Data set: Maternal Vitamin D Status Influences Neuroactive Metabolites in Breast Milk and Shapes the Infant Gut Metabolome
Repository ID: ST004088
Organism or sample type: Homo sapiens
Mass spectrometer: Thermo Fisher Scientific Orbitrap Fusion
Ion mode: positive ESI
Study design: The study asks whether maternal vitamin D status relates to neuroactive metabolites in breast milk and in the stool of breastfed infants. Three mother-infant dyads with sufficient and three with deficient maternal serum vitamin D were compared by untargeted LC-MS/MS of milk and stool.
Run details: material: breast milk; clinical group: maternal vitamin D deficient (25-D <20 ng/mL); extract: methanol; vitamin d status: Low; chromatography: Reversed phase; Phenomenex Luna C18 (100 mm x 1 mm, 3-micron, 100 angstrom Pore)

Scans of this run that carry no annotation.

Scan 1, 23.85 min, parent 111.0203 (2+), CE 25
54.770	6
69.045	60
79.702	5
87.004	50
88.004	13
88.503	26
90.948	5
96.009	27
97.009	100
97.511	6
98.512	51
99.512	45
100.011	18
102.962	5
106.015	24
108.518	69
111.020	39
112.728	5
113.964	37
115.964	38
116.972	18
120.026	9
122.899	5
129.329	5
130.533	6
131.534	9
131.974	32
133.975	38
138.980	9
139.988	6
154.990	11
156.991	19
173.547	9
189.766	6
202.078	13
207.407	5

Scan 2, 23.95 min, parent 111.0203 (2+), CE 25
53.056	4
59.793	5
60.575	5
69.045	72
87.004	40
88.004	7
88.503	20
90.948	12
96.009	33
97.009	100
97.508	8
97.512	5
98.512	54
99.014	8
99.512	45
100.011	28
106.015	25
108.517	68
111.020	53
113.964	40
115.964	48
116.972	14
131.533	13
131.974	27
133.975	33
134.354	6
138.980	7
147.378	5
154.990	12
156.991	16
180.695	5
200.081	5
202.078	14
215.347	6

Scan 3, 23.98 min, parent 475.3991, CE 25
74.098	4
89.987	3
123.980	3
155.019	13
171.014	100
172.013	7
178.035	6
194.030	23
202.078	10
229.001	8
239.113	40
240.114	5
262.129	8
391.307	19
392.307	4
407.300	5
433.299	13
434.302	17
435.299	8
459.279	6
475.401	93

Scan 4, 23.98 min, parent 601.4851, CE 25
126.862	1
129.903	1
150.956	2
172.000	2
197.012	7
198.991	4
202.078	4
213.007	13
214.986	13
215.986	1
229.001	35
230.001	4
230.980	3
232.996	2
247.012	3
267.090	5
281.105	5
283.085	5
297.100	3
299.080	2
336.978	1
435.277	2
566.512	1
601.486	100

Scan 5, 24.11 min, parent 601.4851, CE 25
150.935	2
197.012	8
198.010	1
198.991	4
202.078	3
210.991	2
213.007	13
214.986	12
229.001	37
230.001	4
230.981	1
232.997	3
247.012	5
248.991	2
267.090	6
281.106	7
283.085	3
297.100	3
299.079	2
341.305	2
435.278	2
449.295	2
451.274	1
522.124	1
601.486	100

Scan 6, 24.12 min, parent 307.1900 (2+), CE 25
87.258	28
96.602	28
106.602	28
107.735	33
107.943	34
117.974	35
123.350	34
150.940	51
167.133	29
171.014	35
173.548	49
202.078	100
239.113	53
252.665	30
346.094	36
551.422	31

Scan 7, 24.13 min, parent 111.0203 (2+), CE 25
66.340	3
67.049	4
69.045	40
71.544	3
77.999	12
78.999	6
79.498	6
80.731	3
83.060	4
87.004	66
88.004	100
88.503	18
88.506	5
89.507	7
90.507	5
96.162	3
97.009	29
98.512	24
99.512	39
108.518	5
111.020	7
113.964	38
115.964	48
116.962	4
116.972	19
131.974	15
133.975	16
150.935	5
202.078	10

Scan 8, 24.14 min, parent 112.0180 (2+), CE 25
63.890	9
69.593	9
69.843	9
73.239	11
73.478	11
81.495	10
88.004	13
88.503	24
89.002	13
97.009	100
97.508	9
98.007	71
99.512	33
100.011	39
100.510	34
106.015	20
107.013	23
108.518	70
109.515	36
112.018	26
115.964	50
116.972	16
117.959	35
118.967	9
128.114	9
133.975	29
135.970	25
151.879	9
156.990	11
158.986	14
173.547	12
176.268	9
190.582	9
202.078	25
203.776	9
206.891	9

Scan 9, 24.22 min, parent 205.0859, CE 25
113.964	39
131.974	29
140.131	12
149.023	100
154.990	13
163.984	69
202.078	31

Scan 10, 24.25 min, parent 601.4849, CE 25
150.932	2
150.938	2
150.950	2
197.012	7
198.991	4
202.078	3
210.991	2
213.007	15
214.986	15
229.001	39
230.001	4
230.981	2
232.996	2
247.012	4
252.017	2
267.090	7
281.106	7
283.085	5
297.100	4
299.080	3
341.306	2
386.721	1
435.276	2
451.270	1
601.486	100

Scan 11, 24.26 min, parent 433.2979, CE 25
213.006	5
214.986	6
229.001	19
267.090	4
281.106	5
283.085	4
393.297	100
433.298	35

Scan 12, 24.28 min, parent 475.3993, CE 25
88.974	5
137.008	5
148.889	4
153.003	26
155.019	23
161.147	5
171.014	100
172.014	8
194.031	5
202.078	13
221.103	15
223.118	8
229.001	7
239.113	26
281.106	4
300.160	4
382.660	6
391.306	19
392.308	9
433.297	11
434.300	20
435.298	6
457.389	12
475.400	49

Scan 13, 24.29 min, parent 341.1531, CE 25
118.967	40
141.996	27
175.006	28
191.001	43
202.078	63
277.110	31
278.114	27
295.121	51
301.142	94
318.138	100
341.154	52

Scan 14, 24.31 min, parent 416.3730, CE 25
151.110	32
193.021	32
202.078	100
223.070	32
279.113	31
388.236	37

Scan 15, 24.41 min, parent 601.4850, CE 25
85.078	3
166.955	4
197.012	22
198.991	10
202.078	10
210.990	4
213.007	30
214.007	4
214.986	45
215.986	3
219.813	4
229.002	100
230.002	8
230.981	9
232.996	5
247.012	11
247.313	4
248.992	5
267.090	17
281.106	16
282.105	4
283.085	17
297.101	12
299.081	11
353.986	3
435.279	4
449.294	4
601.487	76

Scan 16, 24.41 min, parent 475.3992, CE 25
89.060	4
107.101	4
155.019	14
171.014	96
172.013	5
194.030	14
202.078	10
223.118	7
229.002	8
239.113	30
254.096	4
262.129	6
351.208	4
391.306	18
433.299	15
434.302	23
435.299	12
445.138	4
475.401	100

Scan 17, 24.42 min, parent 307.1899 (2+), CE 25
81.348	32
92.362	25
93.592	35
97.359	28
115.991	33
150.926	31
150.932	50
150.938	42
152.574	34
153.407	28
171.014	38
173.546	38
182.641	29
202.078	100
203.220	37
206.556	34
238.340	34
248.625	36
290.652	34
562.482	33
576.835	36
604.353	33

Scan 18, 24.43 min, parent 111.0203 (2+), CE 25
54.884	3
55.054	3
58.400	3
69.045	43
70.048	4
77.999	12
78.999	5
79.498	3
80.051	4
83.049	4
87.004	54
88.004	100
88.503	26
88.506	6
89.507	7
90.507	9
90.948	4
97.010	28
98.512	17
99.512	38
100.011	9
111.020	8
113.964	36
115.964	40
116.962	4
116.972	10
119.669	4
124.697	3
130.208	4
131.974	11
133.975	16
138.980	9
150.929	4
150.941	4
156.991	5
202.078	10

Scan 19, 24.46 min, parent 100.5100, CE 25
55.054	7
60.044	100
83.086	3

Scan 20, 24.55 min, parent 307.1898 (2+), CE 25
77.359	34
82.841	32
95.958	34
127.113	33
150.926	31
150.937	43
155.210	34
171.014	43
188.422	32
199.132	39
202.078	100
203.243	32
207.904	38
209.953	37
326.477	31
518.862	36

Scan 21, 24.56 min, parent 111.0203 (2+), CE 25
69.045	45
77.999	14
87.004	41
88.004	100
88.503	17
88.506	6
89.507	8
90.948	4
92.459	4
97.009	28
98.512	20
99.512	44
100.011	9
111.020	7
113.964	34
115.964	38
116.972	12
131.974	12
133.975	15
138.980	7
150.930	5
150.936	4
173.542	4
173.550	4
202.078	10

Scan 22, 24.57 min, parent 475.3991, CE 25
145.018	4
153.003	25
155.019	17
171.014	100
172.014	7
194.030	5
202.078	12
221.102	16
223.118	7
229.001	7
239.113	33
240.113	4
391.305	15
393.143	4
398.703	4
407.304	4
433.299	7
434.302	16
435.297	7
457.388	6
475.401	31

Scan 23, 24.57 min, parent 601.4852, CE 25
116.938	1
147.019	1
148.974	1
150.904	1
150.937	1
196.975	1
197.012	5
198.991	2
202.078	2
209.252	1
210.991	2
213.007	9
214.986	10
229.001	27
230.001	3
230.980	1
232.996	2
247.012	2
265.074	1
267.090	5
281.106	7
283.085	5
297.100	3
299.079	1
341.306	1
435.279	1
459.667	1
601.486	100

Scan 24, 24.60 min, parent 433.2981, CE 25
197.012	4
202.078	4
213.007	8
214.986	8
229.001	23
267.090	6
281.105	6
283.085	4
297.100	5
393.297	100
433.298	48

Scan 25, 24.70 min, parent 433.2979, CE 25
197.011	5
202.078	5
213.006	8
214.986	4
229.001	20
232.996	3
247.012	8
252.018	4
267.090	5
281.105	7
283.085	5
297.101	3
393.297	100
433.298	52

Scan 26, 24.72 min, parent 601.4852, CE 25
121.851	6
150.936	6
197.012	15
198.991	13
202.078	19
202.094	7
210.086	5
213.006	28
214.008	11
214.986	36
229.001	100
230.002	20
230.981	14
230.998	10
232.996	9
247.012	6
267.090	16
281.106	18
282.105	9
283.085	12
283.103	7
297.101	10
298.101	7
299.080	5
490.142	6
494.073	6

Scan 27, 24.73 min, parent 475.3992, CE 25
90.978	4
123.935	5
137.008	6
150.933	4
153.003	28
155.019	21
156.164	4
170.004	4
171.014	100
172.013	5
195.940	5
202.078	12
221.103	13
229.001	11
239.113	30
250.996	4
267.089	5
299.080	5
308.136	4
363.170	5
391.307	18
433.298	9
434.301	21
435.294	10
457.391	6
475.400	43

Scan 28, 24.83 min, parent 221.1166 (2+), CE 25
76.607	30
89.965	31
104.244	33
129.136	27
132.510	28
173.547	99
180.983	29
187.100	29
198.979	40
202.078	100
364.974	32
381.739	35
441.902	34

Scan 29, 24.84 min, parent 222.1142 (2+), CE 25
67.104	16
69.912	14
118.920	13
121.101	15
141.085	14
153.980	16
173.547	36
177.126	17
180.521	14
183.889	15
185.375	14
198.977	23
202.078	48
225.043	100
231.417	14
251.420	16
277.097	15
298.036	17
325.763	16
438.606	16
439.887	17

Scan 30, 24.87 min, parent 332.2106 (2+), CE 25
81.070	30
81.773	28
96.210	31
98.672	32
98.984	60
102.340	34
116.399	39
139.540	31
150.923	35
171.014	36
172.014	51
172.710	32
173.011	44
173.544	41
202.078	100
241.022	62
243.017	47
258.620	38
309.209	45
412.726	38

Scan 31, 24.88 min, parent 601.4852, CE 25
80.956	1
108.874	1
118.092	1
153.056	1
197.012	7
198.991	3
202.078	3
213.007	11
214.007	2
214.986	9
217.002	1
222.007	2
229.001	27
230.001	2
230.980	2
232.996	6
236.022	3
238.002	3
247.012	10
248.012	1
248.991	2
252.017	7
267.090	5
281.105	6
283.085	4
297.100	4
299.079	3
322.096	1
329.665	1
435.277	2
451.272	1
537.324	1
601.485	100

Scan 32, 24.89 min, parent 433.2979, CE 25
197.012	6
198.991	4
202.078	4
213.007	11
214.986	11
229.001	28
230.001	4
267.090	7
281.106	7
283.085	6
297.100	6
299.080	5
393.297	100
433.298	54

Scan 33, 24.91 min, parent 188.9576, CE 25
106.905	100
147.931	58
150.934	3
165.942	11

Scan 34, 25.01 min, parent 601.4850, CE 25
194.996	1
197.012	7
198.991	5
202.078	3
210.991	2
213.007	12
214.006	1
214.986	15
215.985	2
229.001	41
230.001	5
230.981	3
232.996	2
247.012	3
252.017	1
267.090	6
281.106	6
283.085	5
297.100	3
299.079	4
435.276	2
449.292	1
451.273	1
475.375	1
601.486	100

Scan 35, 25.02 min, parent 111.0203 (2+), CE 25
58.223	3
59.776	4
61.328	3
67.798	5
69.045	64
77.999	9
78.999	12
87.004	42
88.004	100
88.503	21
89.493	4
89.507	5
90.507	5
97.009	31
98.512	14
99.512	53
100.011	8
100.836	4
111.020	10
113.964	38
115.964	37
116.962	6
116.972	12
131.974	9
133.975	23
137.425	4
138.646	4
150.930	5
150.936	6
162.940	4
173.544	7
202.078	12
219.214	4

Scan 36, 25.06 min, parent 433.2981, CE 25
197.012	5
202.078	4
213.007	8
214.986	5
229.002	25
232.997	4
247.012	7
252.017	4
267.091	5
281.106	7
283.084	6
393.297	100
433.298	43

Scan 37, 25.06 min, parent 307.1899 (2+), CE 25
80.559	32
94.135	35
102.644	35
115.920	29
117.339	29
141.303	33
148.215	34
150.932	50
150.939	36
162.746	33
164.351	33
171.014	31
173.547	57
173.866	32
179.079	33
183.237	31
188.111	33
188.720	32
201.241	32
202.078	100
303.963	33
320.419	40
418.183	36

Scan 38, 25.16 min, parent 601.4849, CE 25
82.102	1
89.060	1
114.107	1
185.057	1
197.012	5
198.991	2
202.078	2
213.007	7
213.927	1
214.986	7
229.001	19
230.001	2
230.981	1
232.996	4
236.022	2
238.002	1
247.012	6
248.991	1
252.017	5
267.090	5
281.106	6
283.085	3
297.100	3
299.080	2
306.099	1
313.060	1
320.118	1
322.094	1
435.278	1
472.576	1
475.376	1
526.118	1
601.486	100

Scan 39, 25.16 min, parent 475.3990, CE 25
95.086	3
133.086	3
151.003	4
153.003	3
155.019	11
166.910	3
171.014	90
172.013	3
194.030	17
202.078	9
223.118	5
229.001	5
239.113	29
239.729	3
240.115	3
262.129	7
262.227	3
391.307	17
407.300	3
433.299	15
434.300	25
435.300	9
457.388	4
459.280	4
475.400	100

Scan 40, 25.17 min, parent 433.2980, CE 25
197.011	7
202.078	4
213.006	9
214.986	9
229.001	28
247.012	5
267.090	6
281.106	9
283.085	7
297.100	4
393.298	100
433.298	50
